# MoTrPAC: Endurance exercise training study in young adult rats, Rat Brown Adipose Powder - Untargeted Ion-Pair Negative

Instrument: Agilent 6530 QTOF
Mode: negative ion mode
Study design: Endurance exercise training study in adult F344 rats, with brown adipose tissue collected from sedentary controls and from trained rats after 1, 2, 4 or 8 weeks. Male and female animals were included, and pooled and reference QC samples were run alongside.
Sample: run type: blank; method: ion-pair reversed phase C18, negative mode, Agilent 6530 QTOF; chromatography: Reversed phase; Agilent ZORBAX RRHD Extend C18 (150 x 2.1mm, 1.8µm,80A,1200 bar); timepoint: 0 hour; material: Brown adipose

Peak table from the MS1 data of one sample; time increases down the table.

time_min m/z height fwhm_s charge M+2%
1.17 202.988 1.7e3 5 - -
1.19 345.116 2.5e3 3 - -
1.19 115.921 1.9e3 6 - -
1.20 152.120 3.4e3 4 - -
1.20 311.178 2.1e3 4 - -
1.20 420.993 1.7e3 7 - -
1.22 232.081 2.9e3 6 - -
1.22 263.074 1.8e3 4 - -
1.22 390.073 1.6e3 3 - -
1.24 133.041 4.8e3 6 - -
1.24 306.108 3.6e3 5 - -
1.24 263.006 3.2e3 6 - -
1.24 241.024 1.8e3 5 - -
1.24 249.098 1.7e3 4 - -
1.25 214.181 3.7e3 8 - -
1.25 264.118 2.9e3 4 - -
1.25 210.922 2.6e3 9 - -
1.25 252.099 2.0e3 4 - -
1.25 132.068 2.0e3 4 - -
1.27 336.163 4.7e3 4 - -
1.27 249.039 2.1e3 6 - -
1.27 185.077 2.1e3 5 - -
1.27 308.068 1.8e3 6 - -
1.29 283.264 2.1e3 10 - -
1.29 255.233 1.8e3 12 - -
1.32 204.943 1.7e3 4 - -
1.34 260.861 1.5e3 5 - -
1.39 159.940 3.5e3 6 - -
1.40 214.182 4.5e3 8 - -
1.40 437.068 4.0e3 10 - -
1.40 403.069 3.7e3 7 - -
1.40 523.130 3.0e3 5 - -
1.40 285.094 2.7e3 7 - -
1.40 449.101 2.2e3 10 - -
1.40 263.007 1.9e3 23 - -
1.40 637.023 1.8e3 10 - -
1.40 360.077 1.7e3 8 - -
1.42 297.051 4.7e3 9 - -
1.42 100.934 4.3e3 7 - -
1.42 505.160 4.3e3 5 - -
